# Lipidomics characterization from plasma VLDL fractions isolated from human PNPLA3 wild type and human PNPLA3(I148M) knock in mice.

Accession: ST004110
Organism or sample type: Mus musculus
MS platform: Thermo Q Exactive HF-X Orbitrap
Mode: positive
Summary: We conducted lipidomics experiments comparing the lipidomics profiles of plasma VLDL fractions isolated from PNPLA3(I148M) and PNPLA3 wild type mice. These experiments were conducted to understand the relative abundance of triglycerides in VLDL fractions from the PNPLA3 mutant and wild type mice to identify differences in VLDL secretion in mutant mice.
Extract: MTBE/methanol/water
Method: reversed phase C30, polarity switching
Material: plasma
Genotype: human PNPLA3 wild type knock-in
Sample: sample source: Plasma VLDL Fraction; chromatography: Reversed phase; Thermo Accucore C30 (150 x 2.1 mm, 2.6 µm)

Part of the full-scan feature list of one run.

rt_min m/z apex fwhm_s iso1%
19.10 369.3505 1.7e5 40 -
19.10 713.6561 1.4e5 11 -
19.10 801.4947 1.4e5 47 -
19.10 483.2722 1.1e5 6 -
19.10 432.2382 1.1e5 12 -
19.11 265.1324 1.4e5 14 -
19.11 230.1751 1.1e5 7 -
19.13 381.3404 1.5e5 15 -
19.13 225.2073 1.2e5 13 -
19.13 305.1572 1.2e5 12 -
19.14 606.6021 1.2e5 8 -
19.14 337.1378 1.2e5 6 -
19.17 246.1202 1.6e5 52 -
19.17 229.1047 1.4e5 38 -
19.17 267.1436 1.4e5 11 -
19.17 220.9346 1.1e5 13 -
19.19 668.6177 1.2e5 28 -
19.19 419.3148 1.2e5 13 -
19.20 531.5248 1.0e5 11 -
19.22 1017.8937 3.0e5 7 76
19.22 996.9164 2.4e5 5 63
19.22 995.9116 2.4e5 6 -
19.22 279.1576 1.3e5 49 -
19.22 204.1240 1.2e5 32 -
19.22 407.3350 1.2e5 11 -
19.22 732.6172 1.1e5 4 -
19.22 288.1302 1.1e5 10 -
19.22 535.5025 1.1e5 14 -
19.23 270.1425 1.5e5 5 -
19.23 476.3068 1.2e5 11 -
19.24 281.1722 1.7e5 97 -
19.24 281.2335 1.4e5 30 -
19.24 349.2344 1.2e5 12 -
19.24 549.5366 1.1e5 6 -
19.24 732.5477 1.1e5 19 -
19.26 307.2490 1.9e5 151 -
19.26 343.2456 1.3e5 60 -
19.26 281.1597 1.3e5 12 -
19.26 406.2931 1.2e5 11 -
19.27 258.1560 1.5e5 61 -
19.27 483.2721 1.2e5 6 -
19.27 201.1234 1.1e5 12 -
19.27 323.2440 1.0e5 5 -
19.29 224.7831 1.5e5 30 -
19.29 264.1811 1.4e5 43 -
19.29 669.6287 1.3e5 11 -
19.29 269.1360 9.5e4 5 -
19.30 591.5650 3.0e5 69 50
19.30 378.3212 1.4e5 11 -
19.30 215.1389 1.1e5 8 -
19.30 499.4037 1.1e5 7 -
19.30 211.1441 1.0e5 6 -
19.32 295.2128 1.9e5 92 -
19.32 408.3322 1.7e5 378 -
19.32 761.6707 1.6e5 8 -
19.32 252.1448 1.6e5 397 -
19.32 277.0693 1.3e5 5 -
19.32 947.9126 1.2e5 5 -
19.33 341.1933 2.0e5 241 -
19.33 239.0802 1.8e5 178 -
19.33 207.1492 1.4e5 75 -
19.33 329.1569 1.3e5 22 -
19.33 725.6881 1.2e5 10 -
19.33 216.1455 1.1e5 10 -
19.35 248.1868 1.4e5 37 -
19.35 420.3317 1.3e5 18 -
19.35 510.4033 1.2e5 25 -
19.35 248.1119 1.2e5 10 -
19.35 225.1961 1.0e5 5 -
19.36 262.1131 1.5e5 26 -
19.36 665.5989 1.4e5 9 -
19.36 272.1856 1.3e5 5 -
19.36 477.4779 1.1e5 11 -
19.38 221.1012 2.1e5 160 -
19.38 210.1601 2.1e5 68 -
19.38 291.2537 1.5e5 76 -
19.38 271.1765 1.4e5 13 -
19.38 279.1441 1.2e5 23 -
19.38 266.1385 1.2e5 10 -
19.38 309.1673 1.2e5 8 -
19.38 218.1080 1.1e5 9 -
19.38 368.3159 1.1e5 6 -
19.38 557.4458 1.0e5 8 -
19.39 283.2243 3.0e5 280 -
19.39 966.7553 2.4e5 4 -
19.39 735.6379 2.1e5 125 -
19.39 294.2278 1.1e5 5 -
19.41 231.1201 1.9e5 193 -
19.41 338.1080 1.1e5 32 -
19.42 633.6301 2.2e5 108 -
19.42 338.2174 2.1e5 151 -
19.42 309.2034 1.7e5 459 -
19.42 209.1648 1.6e5 42 -
19.42 210.0985 1.3e5 22 -
19.42 321.2035 1.2e5 16 -
19.42 917.7430 1.2e5 9 -
19.42 277.0692 1.1e5 4 -
19.44 356.2852 2.1e5 202 -
19.44 246.1202 1.6e5 16 -
19.44 320.2558 1.5e5 60 -
19.44 267.1434 1.3e5 9 -
19.44 222.1712 1.2e5 25 -
19.44 354.2850 1.1e5 10 -
19.44 283.0703 1.1e5 11 -
19.44 302.2336 1.0e5 8 -
19.45 679.6351 1.7e5 84 -
19.45 281.1597 1.5e5 7 -
19.45 243.1816 1.4e5 16 -
19.45 335.2190 1.4e5 83 -
19.45 297.1920 1.4e5 6 -
19.45 240.1080 1.3e5 19 -
19.45 243.0194 1.1e5 11 -
19.46 916.7387 1.9e5 15 -
19.46 288.9218 1.7e5 34 -
19.46 286.2376 1.3e5 77 -
19.46 285.1921 1.2e5 9 -
19.48 706.5944 1.3e5 12 -
19.48 212.1757 1.2e5 4 -
19.48 270.1425 1.2e5 16 -
19.49 297.2033 1.5e5 52 -
19.49 667.6627 1.1e5 9 -
19.51 274.2015 1.2e5 6 -
19.51 477.4784 1.1e5 7 -
19.51 270.1558 1.1e5 31 -
19.51 304.1211 1.0e5 6 -
19.52 301.1262 1.6e5 5 -
19.54 271.1765 1.3e5 10 -
19.54 210.0851 1.3e5 21 -
19.54 235.1915 1.2e5 17 -
19.54 349.2346 1.1e5 10 -
19.55 266.1383 1.2e5 6 -
19.55 366.1394 1.1e5 6 -
19.57 293.2086 1.5e5 38 -
19.57 751.6327 1.5e5 64 -
19.57 277.0693 1.3e5 16 -
19.57 265.0034 1.1e5 12 -
19.58 281.1597 1.7e5 17 -
19.58 203.1503 1.5e5 36 -
19.58 365.1923 1.5e5 37 -
19.58 222.1348 1.4e5 32 -
19.58 217.1198 1.4e5 14 -
19.58 513.4197 1.3e5 9 -
19.58 211.1440 1.2e5 7 -
19.58 725.6879 1.1e5 12 -
19.60 947.7108 2.2e5 6 67
19.60 866.7239 1.7e5 25 -
19.60 381.3402 1.4e5 16 -
19.60 801.4943 1.3e5 20 -
19.61 265.1326 1.7e5 10 -
19.61 251.1254 1.3e5 5 -
19.61 241.1545 1.0e5 8 -
19.63 997.7260 1.8e5 4 -
19.63 406.2931 1.6e5 21 -
19.63 453.3982 1.6e5 52 -
19.63 429.3188 1.5e5 104 -
19.63 339.2139 1.5e5 83 -
19.63 295.2243 1.5e5 8 -
19.64 339.1774 2.4e5 85 -
19.64 761.6721 1.6e5 10 -
19.64 672.5261 1.2e5 25 -
19.66 214.1802 1.6e5 139 -
19.66 246.1203 1.4e5 33 -
19.67 409.1982 1.8e5 109 -
19.67 301.1261 1.5e5 39 -
19.67 562.5757 1.5e5 36 -
19.67 325.2599 1.3e5 9 -
19.68 816.7098 2.6e5 14 -
19.68 266.1475 1.8e5 96 -
19.68 477.4784 1.4e5 7 -
19.68 785.6885 1.4e5 12 -
19.70 893.7431 3.2e5 9 44
19.71 897.6950 1.6e5 7 -
19.71 746.6606 1.2e5 20 -
19.71 409.3721 1.2e5 5 -
19.71 634.6336 1.2e5 8 -
19.71 245.1360 1.1e5 7 -
19.73 689.6431 1.8e5 105 -
19.74 399.3083 4.5e5 259 -
19.74 791.6918 1.7e5 17 -
19.74 263.1492 1.6e5 61 -
19.74 207.1493 1.4e5 18 -
19.74 265.1325 1.3e5 11 -
19.74 817.7129 1.3e5 9 -
19.74 305.1573 1.2e5 4 -
19.76 237.1332 2.5e5 166 -
19.76 766.7172 1.5e5 74 -
19.76 510.4033 1.5e5 23 -
19.76 294.2277 1.2e5 8 -
19.77 258.1561 1.4e5 4 -
19.77 220.1057 1.4e5 48 -
19.77 304.1210 1.4e5 11 -
19.77 338.1079 1.3e5 15 -
19.77 830.7109 1.2e5 11 -
19.77 535.5020 1.1e5 8 -
19.77 351.2140 9.5e4 7 -
19.79 219.1449 2.6e5 336 -
19.79 241.0696 1.6e5 164 -
19.79 240.1530 1.3e5 23 -
19.80 232.1545 2.0e5 242 -
19.80 329.1569 1.4e5 28 -
